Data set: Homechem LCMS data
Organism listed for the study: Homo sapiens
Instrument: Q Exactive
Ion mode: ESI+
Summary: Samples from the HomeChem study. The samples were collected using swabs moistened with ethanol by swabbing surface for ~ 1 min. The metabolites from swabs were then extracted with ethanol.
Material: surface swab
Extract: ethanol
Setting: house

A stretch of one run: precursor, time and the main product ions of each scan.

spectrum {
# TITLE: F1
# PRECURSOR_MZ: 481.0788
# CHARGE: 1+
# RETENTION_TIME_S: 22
143.0190, 4 | 167.8586, 3 | 180.9746, 14 |
198.9854, 100 | 203.0401, 4 | 210.9854, 6 |
216.9959, 19 | 228.9965, 25 | 233.0505, 3 |
240.9963, 25 | 252.9958, 4 | 259.0049, 9 |
282.9961, 3 | 301.0148, 58 | 314.0870, 3 |
319.0220, 13 | 383.6876, 3 | 481.0755, 3
}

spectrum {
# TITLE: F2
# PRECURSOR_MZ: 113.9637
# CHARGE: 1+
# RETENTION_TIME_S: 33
90.9477, 100 | 108.9583, 20 | 113.9637, 38
}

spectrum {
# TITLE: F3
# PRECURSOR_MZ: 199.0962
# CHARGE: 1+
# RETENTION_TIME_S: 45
93.0700, 25 | 95.0492, 74 | 97.0650, 15 |
99.0441, 18 | 99.0805, 17 | 107.0857, 17 |
109.0649, 42 | 111.0805, 31 | 113.0599, 10 |
121.0648, 16 | 123.0440, 11 | 127.0754, 9 |
135.0804, 42 | 139.0753, 100 | 153.0914, 30 |
163.0755, 18 | 181.0859, 50 | 199.0948, 95
}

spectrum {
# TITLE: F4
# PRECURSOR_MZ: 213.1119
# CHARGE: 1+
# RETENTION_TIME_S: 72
93.0697, 10 | 97.0646, 8 | 105.0697, 8 |
107.0856, 21 | 109.0646, 13 | 111.0805, 90 |
121.1009, 9 | 123.0805, 16 | 125.0597, 9 |
131.0853, 11 | 135.0804, 13 | 149.0959, 22 |
151.0756, 34 | 153.0910, 20 | 169.0859, 58 |
177.0911, 25 | 195.1016, 54 | 213.1098, 100
}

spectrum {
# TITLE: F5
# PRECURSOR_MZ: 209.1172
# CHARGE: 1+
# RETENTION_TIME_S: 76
93.0698, 20 | 97.0285, 16 | 99.0440, 23 |
107.0855, 31 | 109.0648, 87 | 121.0645, 19 |
121.1012, 21 | 123.0805, 39 | 131.0858, 20 |
145.1013, 19 | 149.0597, 16 | 149.0962, 86 |
151.0755, 100 | 163.1116, 22 | 167.1067, 34 |
177.0550, 19 | 191.1063, 40 | 209.1152, 55
}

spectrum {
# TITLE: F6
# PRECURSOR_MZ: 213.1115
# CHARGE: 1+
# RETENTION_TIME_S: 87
79.0545, 8 | 81.0700, 12 | 93.0699, 6 |
95.0492, 10 | 95.0855, 7 | 99.0441, 13 |
107.0853, 8 | 109.0650, 10 | 111.0805, 34 |
123.0801, 7 | 125.0597, 9 | 135.0802, 7 |
149.0957, 7 | 151.0395, 6 | 153.0909, 15 |
167.0703, 45 | 195.1011, 17 | 213.1103, 100
}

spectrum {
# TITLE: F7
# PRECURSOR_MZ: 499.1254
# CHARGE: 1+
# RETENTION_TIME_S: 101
130.9081, 3 | 139.0387, 4 | 174.9692, 4 |
217.0667, 17 | 224.9844, 6 | 275.0728, 51 |
293.0833, 100 | 307.0617, 4 | 312.1005, 3 |
319.0633, 5 | 337.0732, 56 | 337.1106, 6 |
379.0840, 74 | 391.0845, 9 | 499.1212, 15
}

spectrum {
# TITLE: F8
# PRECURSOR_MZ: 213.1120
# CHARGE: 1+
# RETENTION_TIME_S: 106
79.0546, 8 | 85.0649, 8 | 93.0701, 22 |
95.0856, 18 | 107.0858, 16 | 109.0650, 22 |
111.0442, 13 | 111.0806, 27 | 125.0962, 11 |
135.0803, 33 | 149.0962, 13 | 153.0549, 10 |
153.0911, 100 | 155.0701, 9 | 167.1067, 18 |
177.0913, 15 | 195.1022, 25 | 213.1102, 58
}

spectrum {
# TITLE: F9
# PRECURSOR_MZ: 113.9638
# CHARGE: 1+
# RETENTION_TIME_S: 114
90.9478, 100 | 108.9583, 21 | 113.9638, 40
}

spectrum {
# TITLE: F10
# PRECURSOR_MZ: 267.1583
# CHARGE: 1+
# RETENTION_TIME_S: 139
99.0440, 31 | 101.0597, 14 | 107.0854, 13 |
109.0648, 14 | 111.0804, 19 | 121.1011, 14 |
123.0803, 30 | 125.0597, 25 | 149.0961, 31 |
163.1118, 16 | 167.1065, 27 | 189.1273, 31 |
191.1066, 42 | 207.1382, 22 | 209.1172, 100 |
231.1379, 24 | 249.1481, 56 | 267.1572, 99
}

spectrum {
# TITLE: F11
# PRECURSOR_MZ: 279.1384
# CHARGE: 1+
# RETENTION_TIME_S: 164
81.0701, 6 | 107.0491, 16 | 116.0620, 6 |
117.0699, 11 | 123.0442, 6 | 129.0701, 5 |
131.0491, 11 | 132.0569, 8 | 133.0647, 5 |
135.0803, 13 | 145.0648, 7 | 199.0751, 14 |
211.0754, 69 | 223.0756, 9 | 225.0911, 49 |
237.0911, 66 | 251.1081, 6 | 279.1398, 100
}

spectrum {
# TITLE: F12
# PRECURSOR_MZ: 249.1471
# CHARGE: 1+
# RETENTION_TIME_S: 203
93.0699, 7 | 99.0440, 6 | 105.0698, 6 |
107.0854, 7 | 109.0648, 8 | 119.0854, 7 |
121.0647, 7 | 131.0855, 10 | 135.0802, 7 |
145.1011, 10 | 159.0803, 9 | 161.0961, 7 |
163.1117, 8 | 171.1167, 6 | 189.1272, 11 |
191.1064, 10 | 231.1378, 11 | 249.1464, 100
}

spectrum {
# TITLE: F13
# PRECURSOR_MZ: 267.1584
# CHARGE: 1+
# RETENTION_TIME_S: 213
81.0700, 9 | 93.0698, 10 | 95.0855, 8 |
97.0648, 8 | 99.0440, 11 | 107.0854, 9 |
109.0648, 9 | 111.0804, 8 | 119.0856, 8 |
121.1011, 10 | 123.0804, 9 | 181.1222, 10 |
189.1272, 9 | 191.1064, 10 | 209.1171, 13 |
231.1381, 9 | 249.1478, 11 | 267.1567, 100
}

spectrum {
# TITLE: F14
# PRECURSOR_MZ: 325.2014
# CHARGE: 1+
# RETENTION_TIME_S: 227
81.0701, 29 | 83.0493, 41 | 93.0698, 30 |
95.0855, 29 | 99.0440, 43 | 107.0853, 33 |
109.0647, 32 | 109.1011, 24 | 119.0856, 28 |
123.0804, 40 | 125.0961, 49 | 127.1117, 33 |
135.0804, 33 | 137.0961, 27 | 149.0961, 27 |
289.1794, 33 | 307.1897, 28 | 325.1989, 100
}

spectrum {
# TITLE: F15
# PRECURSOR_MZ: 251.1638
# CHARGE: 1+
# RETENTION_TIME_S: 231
81.0700, 10 | 93.0699, 13 | 95.0855, 16 |
99.0440, 15 | 101.0597, 10 | 105.0698, 15 |
107.0855, 24 | 109.0647, 13 | 111.0804, 12 |
123.0803, 14 | 133.1012, 13 | 135.0804, 9 |
147.1169, 10 | 173.1324, 13 | 175.1119, 13 |
215.1432, 9 | 233.1533, 23 | 251.1624, 100
}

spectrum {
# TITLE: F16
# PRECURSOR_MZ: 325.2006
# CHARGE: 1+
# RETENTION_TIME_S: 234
81.0700, 32 | 93.0699, 36 | 95.0492, 36 |
95.0855, 42 | 97.0648, 36 | 99.0440, 50 |
105.0697, 26 | 107.0855, 39 | 109.0648, 43 |
111.0804, 27 | 121.0647, 40 | 123.0803, 41 |
125.0961, 26 | 135.0802, 28 | 137.0959, 27 |
289.1783, 34 | 307.1900, 31 | 325.1989, 100
}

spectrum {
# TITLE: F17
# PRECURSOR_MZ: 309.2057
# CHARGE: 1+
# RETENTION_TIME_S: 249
81.0700, 8 | 93.0700, 14 | 95.0855, 11 |
99.0441, 11 | 99.0804, 9 | 105.0698, 8 |
107.0855, 10 | 109.0648, 8 | 119.0855, 7 |
121.1013, 7 | 123.0804, 13 | 125.0960, 15 |
135.0805, 8 | 151.1117, 16 | 163.1118, 8 |
273.1851, 10 | 291.1949, 22 | 309.2040, 100
}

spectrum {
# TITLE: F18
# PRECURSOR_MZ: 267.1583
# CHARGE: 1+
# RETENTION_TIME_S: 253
81.0700, 6 | 93.0699, 7 | 95.0855, 6 |
99.0440, 6 | 107.0855, 6 | 109.0648, 7 |
111.0804, 5 | 121.1011, 9 | 123.0803, 7 |
125.0597, 6 | 149.0961, 7 | 189.1273, 6 |
191.1065, 12 | 207.1369, 6 | 209.1171, 40 |
231.1382, 6 | 249.1484, 15 | 267.1569, 100
}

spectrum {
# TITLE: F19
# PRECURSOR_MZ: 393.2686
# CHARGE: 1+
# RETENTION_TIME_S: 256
93.0699, 55 | 95.0854, 51 | 99.0441, 59 |
107.0855, 79 | 109.0648, 54 | 111.0803, 45 |
121.1012, 63 | 123.0804, 70 | 125.0961, 76 |
127.1116, 65 | 133.1011, 45 | 135.0803, 49 |
145.1011, 47 | 149.0961, 56 | 163.1118, 59 |
205.1223, 50 | 349.2352, 50 | 393.2643, 100
}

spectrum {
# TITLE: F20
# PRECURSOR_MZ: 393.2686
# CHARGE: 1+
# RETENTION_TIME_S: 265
81.0700, 26 | 93.0699, 33 | 99.0441, 43 |
107.0854, 43 | 109.0647, 39 | 119.0856, 35 |
123.0803, 48 | 125.0961, 53 | 127.1116, 48 |
135.0803, 31 | 145.1012, 27 | 147.1170, 26 |
149.0961, 28 | 163.1117, 39 | 187.1116, 25 |
205.1224, 45 | 375.2574, 25 | 393.2639, 100
}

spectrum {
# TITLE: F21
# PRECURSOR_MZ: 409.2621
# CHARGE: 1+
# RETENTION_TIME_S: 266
83.0492, 17 | 93.0699, 17 | 95.0855, 14 |
99.0440, 18 | 107.0854, 17 | 109.0648, 15 |
109.1013, 13 | 119.0855, 15 | 121.1014, 12 |
123.0803, 19 | 125.0962, 24 | 127.1118, 16 |
133.1013, 12 | 135.0800, 12 | 137.0961, 15 |
149.0961, 15 | 153.0913, 14 | 409.2565, 100
}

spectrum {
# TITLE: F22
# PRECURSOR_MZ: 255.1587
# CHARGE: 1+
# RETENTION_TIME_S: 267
79.0544, 25 | 81.0336, 27 | 81.0700, 32 |
83.0492, 28 | 85.0285, 42 | 93.0699, 37 |
107.0854, 29 | 111.0440, 69 | 111.0802, 35 |
121.1010, 32 | 135.1167, 37 | 145.1008, 28 |
153.1274, 71 | 163.1118, 68 | 181.1225, 63 |
191.1066, 42 | 227.1275, 50 | 255.1566, 100
}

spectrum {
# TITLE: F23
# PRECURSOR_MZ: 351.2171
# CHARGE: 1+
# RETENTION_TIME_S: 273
81.0700, 9 | 93.0699, 11 | 95.0854, 12 |
99.0440, 15 | 105.0698, 9 | 107.0854, 13 |
109.0647, 10 | 109.1010, 7 | 111.0803, 8 |
119.0856, 9 | 121.1010, 10 | 123.0803, 12 |
125.0959, 9 | 133.1010, 10 | 145.1013, 8 |
149.0960, 8 | 333.2059, 9 | 351.2142, 100
}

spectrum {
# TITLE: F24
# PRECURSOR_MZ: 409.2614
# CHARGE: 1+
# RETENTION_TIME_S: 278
81.0700, 21 | 83.0491, 21 | 93.0699, 25 |
95.0492, 17 | 95.0854, 23 | 99.0440, 28 |
105.0697, 15 | 107.0856, 27 | 109.0647, 25 |
119.0855, 17 | 121.1013, 16 | 123.0804, 26 |
125.0961, 25 | 133.1010, 18 | 135.0803, 16 |
149.0961, 17 | 163.1115, 14 | 409.2567, 100
}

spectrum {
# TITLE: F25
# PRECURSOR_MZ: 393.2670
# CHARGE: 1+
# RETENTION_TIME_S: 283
81.0701, 20 | 93.0699, 24 | 95.0854, 21 |
99.0441, 23 | 107.0856, 20 | 109.0648, 19 |
119.0854, 16 | 121.1011, 21 | 123.0803, 26 |
125.0961, 31 | 133.1010, 17 | 145.1010, 17 |
149.0961, 18 | 163.1118, 22 | 189.1274, 15 |
205.1224, 21 | 375.2532, 17 | 393.2626, 100
}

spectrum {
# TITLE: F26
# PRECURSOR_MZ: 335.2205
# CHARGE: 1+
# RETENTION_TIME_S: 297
85.0649, 9 | 93.0698, 9 | 95.0855, 8 |
107.0855, 12 | 109.0648, 7 | 111.0804, 10 |
119.0855, 6 | 121.1011, 7 | 123.0804, 11 |
125.0961, 19 | 133.1010, 8 | 149.0961, 7 |
151.1117, 9 | 159.1168, 7 | 163.1115, 6 |
299.2000, 9 | 317.2108, 20 | 335.2194, 100
}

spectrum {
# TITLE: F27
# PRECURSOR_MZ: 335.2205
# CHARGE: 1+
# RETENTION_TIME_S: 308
81.0701, 9 | 85.0649, 11 | 93.0699, 13 |
95.0856, 12 | 107.0856, 14 | 109.0648, 11 |
119.0855, 10 | 121.1012, 9 | 123.0805, 14 |
125.0961, 29 | 133.1012, 10 | 149.0960, 9 |
151.1118, 15 | 189.1272, 9 | 207.1379, 11 |
299.2004, 13 | 317.2108, 23 | 335.2194, 100
}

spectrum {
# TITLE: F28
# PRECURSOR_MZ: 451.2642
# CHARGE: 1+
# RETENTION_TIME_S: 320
81.0700, 4 | 93.0701, 5 | 95.0856, 4 |
101.0598, 3 | 107.0857, 5 | 109.0656, 3 |
109.1019, 2 | 111.0811, 3 | 121.1017, 2 |
123.0812, 3 | 125.0962, 3 | 133.1009, 4 |
145.1018, 2 | 151.1127, 3 | 211.0941, 13 |
263.1618, 100 | 405.2223, 3 | 451.2639, 59
}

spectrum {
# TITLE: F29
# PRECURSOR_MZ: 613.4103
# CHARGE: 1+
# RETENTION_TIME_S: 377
81.0701, 42 | 93.0698, 39 | 95.0856, 51 |
105.0698, 38 | 107.0854, 61 | 109.1013, 62 |
121.1012, 42 | 127.1117, 75 | 147.1165, 30 |
165.1274, 37 | 215.1434, 35 | 229.1591, 32 |
389.2831, 40 | 407.2956, 50 | 425.3043, 37 |
577.3889, 30 | 595.3983, 100 | 613.4189, 63
}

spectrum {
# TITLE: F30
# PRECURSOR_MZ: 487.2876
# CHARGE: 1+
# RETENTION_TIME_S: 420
263.0467, 53 | 319.1094, 69 | 375.1719, 100 |
431.2343, 20
}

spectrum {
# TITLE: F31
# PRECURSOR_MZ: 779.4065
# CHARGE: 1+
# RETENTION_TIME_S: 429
81.0702, 8 | 95.0857, 5 | 97.1013, 6 |
125.0969, 6 | 167.9405, 5 | 348.9882, 6 |
399.0441, 6 | 410.1151, 4 | 426.8402, 6 |
629.7795, 6 | 659.4703, 15 | 762.9355, 6 |
779.4076, 100
}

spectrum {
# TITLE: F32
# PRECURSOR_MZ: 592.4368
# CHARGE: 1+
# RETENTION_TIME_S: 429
79.0542, 3 | 81.0701, 14 | 82.0734, 4 |
95.0855, 3 | 107.0491, 4 | 107.0855, 4 |
109.1012, 4 | 121.1009, 3 | 133.1014, 2 |
145.1013, 2 | 157.1015, 3 | 175.1115, 2 |
411.3624, 19 | 412.3656, 100 | 430.3767, 5
}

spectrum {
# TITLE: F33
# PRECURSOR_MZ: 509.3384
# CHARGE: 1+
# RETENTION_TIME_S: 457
81.0697, 8 | 89.0597, 4 | 93.0697, 10 |
95.0493, 6 | 95.0856, 9 | 99.0440, 6 |
107.0859, 6 | 109.1010, 7 | 119.0862, 5 |
121.1014, 6 | 125.0958, 5 | 133.1011, 12 |
145.1012, 7 | 187.1476, 5 | 201.1638, 10 |
343.2445, 4 | 449.3410, 9 | 509.3400, 100
}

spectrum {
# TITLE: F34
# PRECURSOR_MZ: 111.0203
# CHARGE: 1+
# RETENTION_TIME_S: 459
83.0856, 2 | 87.0041, 2 | 88.0043, 100 |
91.0542, 5 | 91.9057, 2 | 93.0701, 8 |
95.0489, 2 | 97.0095, 54 | 106.0152, 5
}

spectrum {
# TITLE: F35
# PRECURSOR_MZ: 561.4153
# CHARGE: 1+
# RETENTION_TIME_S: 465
83.0854, 5 | 233.1145, 80 | 261.1480, 7 |
263.1620, 24 | 351.2876, 21 | 372.0753, 5 |
561.4163, 100
}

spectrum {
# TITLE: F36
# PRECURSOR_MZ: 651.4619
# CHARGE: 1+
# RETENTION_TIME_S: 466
81.0702, 72 | 89.0598, 63 | 91.9032, 55 |
95.0855, 100 | 105.0699, 72 | 107.0854, 86 |
109.1008, 44 | 119.0857, 87 | 121.1013, 34 |
133.1010, 57 | 145.1012, 60 | 147.1161, 34 |
161.0965, 43 | 173.0964, 37 | 203.1783, 49 |
216.2646, 32 | 419.2071, 42 | 435.3246, 40
}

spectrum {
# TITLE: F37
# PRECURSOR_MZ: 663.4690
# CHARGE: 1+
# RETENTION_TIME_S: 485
89.9636, 24 | 107.0855, 20 | 125.0654, 23 |
175.1130, 29 | 207.1013, 27 | 319.1130, 26 |
327.0797, 39 | 351.2155, 54 | 383.1400, 29 |
407.2415, 56 | 439.2040, 65 | 495.2643, 100 |
500.8022, 29 | 551.3312, 33 | 607.3912, 40
}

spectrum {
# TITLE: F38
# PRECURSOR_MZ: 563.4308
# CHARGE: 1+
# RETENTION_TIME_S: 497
263.1623, 12 | 307.1878, 100 | 563.4318, 33
}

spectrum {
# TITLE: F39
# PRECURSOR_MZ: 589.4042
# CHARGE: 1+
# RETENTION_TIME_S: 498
233.1135, 4 | 263.1621, 27 | 307.1854, 5 |
315.1534, 7 | 333.1672, 79 | 589.4039, 100
}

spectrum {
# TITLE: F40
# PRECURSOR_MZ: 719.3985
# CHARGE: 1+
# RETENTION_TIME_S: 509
91.9069, 2 | 93.0696, 1 | 113.9180, 1 |
127.8963, 1 | 239.0860, 3 | 332.7720, 2 |
599.4492, 17 | 621.8787, 2 | 719.3969, 100
}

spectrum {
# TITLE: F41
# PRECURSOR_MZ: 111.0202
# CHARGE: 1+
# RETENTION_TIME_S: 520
83.0496, 2 | 88.0043, 100 | 91.0543, 3 |
91.9053, 4 | 93.0700, 9 | 97.0095, 68 |
98.9615, 2 | 106.0145, 3
}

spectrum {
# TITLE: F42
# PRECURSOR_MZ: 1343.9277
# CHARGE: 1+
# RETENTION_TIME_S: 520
91.9033, 12 | 211.1470, 6 | 363.4275, 6 |
383.1407, 21 | 439.2036, 60 | 440.2066, 29 |
495.2655, 100 | 496.2696, 51 | 551.3278, 40 |
552.3290, 34 | 607.3948, 35 | 608.3928, 23 |
663.4492, 41 | 664.4565, 40 | 868.2010, 7
}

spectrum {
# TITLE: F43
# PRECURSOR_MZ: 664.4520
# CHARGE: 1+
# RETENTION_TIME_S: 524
327.0777, 21 | 328.0814, 14 | 383.1410, 26 |
384.1441, 32 | 439.2032, 37 | 440.2063, 58 |
495.2655, 39 | 496.2690, 100 | 551.3303, 9 |
552.3316, 38 | 608.3938, 30
}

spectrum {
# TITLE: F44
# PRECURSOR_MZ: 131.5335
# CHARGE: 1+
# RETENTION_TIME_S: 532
78.9990, 3 | 88.0043, 100 | 97.0095, 58 |
100.0139, 3 | 106.0147, 3 | 111.0202, 7 |
115.9640, 29 | 116.9721, 6
}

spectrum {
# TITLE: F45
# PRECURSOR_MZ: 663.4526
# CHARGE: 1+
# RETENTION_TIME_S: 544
246.2037, 2 | 251.0461, 3 | 327.0780, 32 |
383.0919, 3 | 383.1410, 55 | 421.5040, 3 |
439.2029, 78 | 495.2660, 100 | 518.1766, 3 |
551.3285, 31 | 607.3904, 24 | 663.4554, 8
}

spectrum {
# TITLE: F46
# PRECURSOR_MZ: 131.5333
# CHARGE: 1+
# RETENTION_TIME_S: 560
78.9991, 2 | 88.0043, 100 | 97.0096, 62 |
100.0140, 4 | 106.0147, 3 | 111.0204, 4 |
115.9641, 28 | 116.9724, 8 | 121.9659, 10
}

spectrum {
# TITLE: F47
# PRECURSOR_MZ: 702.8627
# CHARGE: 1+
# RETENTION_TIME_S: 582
90.9766, 50 | 158.9641, 68 | 226.9515, 100 |
294.9387, 4 | 362.9264, 17 | 430.9144, 4
}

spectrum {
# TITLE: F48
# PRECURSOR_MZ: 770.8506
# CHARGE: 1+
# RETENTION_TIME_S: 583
90.9766, 36 | 91.9016, 2 | 91.9062, 2 |
158.9640, 48 | 226.9515, 100 | 294.9406, 3 |
362.9260, 15 | 430.9143, 9
}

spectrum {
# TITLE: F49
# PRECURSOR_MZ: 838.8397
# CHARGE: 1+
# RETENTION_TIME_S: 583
90.9766, 29 | 91.9044, 9 | 118.1165, 4 |
158.9641, 52 | 167.9144, 3 | 178.8111, 4 |
226.9515, 100 | 294.9390, 7 | 362.9273, 30 |
430.9153, 22 | 613.4067, 5 | 727.0413, 5 |
785.4763, 5
}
